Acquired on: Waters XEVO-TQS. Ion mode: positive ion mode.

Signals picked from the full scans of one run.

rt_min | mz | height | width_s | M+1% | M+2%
2.08 | 833.074 | 2.7e7 | 67 | - | -
2.08 | 694.948 | 2.7e7 | 31 | - | -
2.08 | 834.098 | 2.5e7 | 37 | - | -
2.08 | 832.370 | 2.4e7 | 37 | - | -
2.08 | 584.853 | 2.3e7 | 16 | - | -
2.08 | 695.012 | 2.3e7 | 21 | - | -
2.08 | 585.365 | 2.2e7 | 26 | - | -
2.08 | 686.499 | 2.2e7 | 27 | - | -
2.08 | 831.538 | 2.2e7 | 22 | - | -
2.08 | 686.819 | 2.0e7 | 16 | - | -
2.09 | 714.598 | 3.3e7 | 47 | - | -
2.09 | 715.302 | 2.7e7 | 25 | - | -
2.09 | 585.301 | 2.5e7 | 26 | - | -
2.09 | 584.917 | 2.4e7 | 25 | - | -
2.09 | 715.366 | 2.4e7 | 14 | - | -
2.09 | 714.470 | 2.2e7 | 10 | - | -
2.11 | 833.970 | 2.4e7 | 43 | - | -
2.11 | 686.435 | 2.3e7 | 32 | - | -
2.11 | 832.498 | 2.2e7 | 33 | - | -
2.11 | 695.076 | 2.0e7 | 11 | - | -
2.11 | 686.627 | 2.0e7 | 7 | - | -
2.13 | 513.801 | 3.9e7 | 27 | - | -
2.13 | 364.907 | 2.6e7 | 11 | - | -
2.13 | 364.843 | 2.5e7 | 8 | - | -
2.13 | 364.779 | 2.5e7 | 11 | - | -
2.13 | 833.842 | 2.2e7 | 49 | - | -
2.13 | 364.715 | 2.2e7 | 9 | - | -
2.13 | 686.755 | 2.1e7 | 7 | - | -
2.15 | 365.035 | 2.5e7 | 11 | - | -
2.15 | 515.978 | 2.3e7 | 10 | - | -
2.15 | 365.291 | 2.2e7 | 6 | - | -
2.17 | 364.971 | 2.6e7 | 10 | - | -
2.17 | 833.138 | 2.6e7 | 48 | - | -
2.17 | 833.906 | 2.5e7 | 46 | - | -
2.17 | 585.173 | 2.4e7 | 29 | - | -
2.17 | 536.141 | 2.4e7 | 21 | - | -
2.17 | 365.227 | 2.3e7 | 7 | - | -
2.19 | 487.749 | 3.1e7 | 37 | - | -
2.19 | 409.525 | 2.8e7 | 35 | - | -
2.19 | 714.534 | 2.8e7 | 30 | - | -
2.19 | 365.099 | 2.6e7 | 11 | - | -
2.19 | 487.813 | 2.4e7 | 16 | - | -
2.21 | 515.850 | 3.9e7 | 95 | - | -
2.21 | 515.914 | 2.8e7 | 19 | - | -
2.21 | 734.376 | 2.7e7 | 29 | - | -
2.21 | 832.434 | 2.5e7 | 40 | - | -
2.21 | 536.077 | 2.5e7 | 33 | - | -
2.21 | 409.589 | 2.4e7 | 6 | - | -
2.21 | 734.440 | 2.2e7 | 19 | - | -
2.23 | 409.461 | 3.5e7 | 91 | - | -
2.23 | 408.693 | 3.3e7 | 35 | - | -
2.23 | 694.820 | 2.5e7 | 32 | - | -
2.25 | 833.522 | 2.0e7 | 11 | - | -
2.27 | 715.238 | 2.9e7 | 43 | - | -
2.27 | 459.903 | 2.1e7 | 6 | - | -
2.28 | 459.839 | 2.8e7 | 14 | - | -
2.28 | 833.778 | 2.5e7 | 42 | - | -
2.28 | 833.714 | 2.4e7 | 37 | - | -
2.28 | 834.162 | 2.1e7 | 31 | - | -
2.30 | 535.757 | 2.3e7 | 24 | - | -
2.32 | 712.550 | 2.6e7 | 49 | - | -
2.32 | 585.237 | 2.5e7 | 34 | - | -
2.34 | 585.109 | 2.5e7 | 27 | - | -
2.34 | 585.045 | 2.4e7 | 27 | - | -
2.34 | 535.821 | 2.3e7 | 27 | - | -
2.36 | 832.882 | 3.0e7 | 56 | - | -
2.36 | 536.205 | 2.4e7 | 27 | - | -
2.38 | 388.144 | 2.7e7 | 10 | - | -
2.38 | 388.400 | 2.6e7 | 11 | - | -
2.38 | 388.080 | 2.4e7 | 9 | - | -
2.40 | 388.272 | 2.7e7 | 8 | - | -
2.40 | 832.690 | 2.7e7 | 51 | - | -
2.40 | 388.208 | 2.7e7 | 11 | - | -
2.40 | 327.394 | 2.6e7 | 62 | - | -
2.42 | 388.336 | 2.6e7 | 9 | - | -
2.42 | 326.433 | 2.5e7 | 8 | - | -
2.53 | 240.458 | 2.7e7 | 8 | - | -
2.55 | 240.330 | 3.1e7 | 15 | - | -
2.55 | 240.394 | 3.1e7 | 16 | - | -
2.57 | 239.946 | 2.9e7 | 13 | - | -
2.57 | 535.885 | 2.5e7 | 45 | - | -
2.59 | 536.077 | 2.4e7 | 17 | - | -
2.61 | 305.692 | 2.6e7 | 6 | - | -
2.70 | 694.692 | 2.4e7 | 8 | - | -
2.72 | 218.627 | 3.8e7 | 18 | - | -
2.72 | 694.564 | 2.9e7 | 91 | - | -
2.72 | 536.013 | 2.5e7 | 14 | - | -
2.76 | 219.075 | 1.1e8 | 22 | - | -
2.76 | 219.203 | 9.7e7 | 23 | - | -
2.78 | 219.139 | 1.1e8 | 23 | - | -
2.78 | 219.011 | 1.0e8 | 22 | - | -
2.78 | 219.267 | 1.0e8 | 23 | - | -
2.78 | 218.947 | 9.6e7 | 23 | - | -
2.78 | 219.331 | 9.4e7 | 23 | - | -
2.78 | 219.395 | 9.2e7 | 23 | - | -
2.78 | 218.883 | 9.2e7 | 22 | - | -
2.78 | 218.819 | 8.8e7 | 22 | - | -
2.78 | 218.755 | 7.4e7 | 21 | - | -
2.78 | 219.459 | 6.5e7 | 23 | - | -
2.78 | 219.523 | 4.1e7 | 18 | - | -
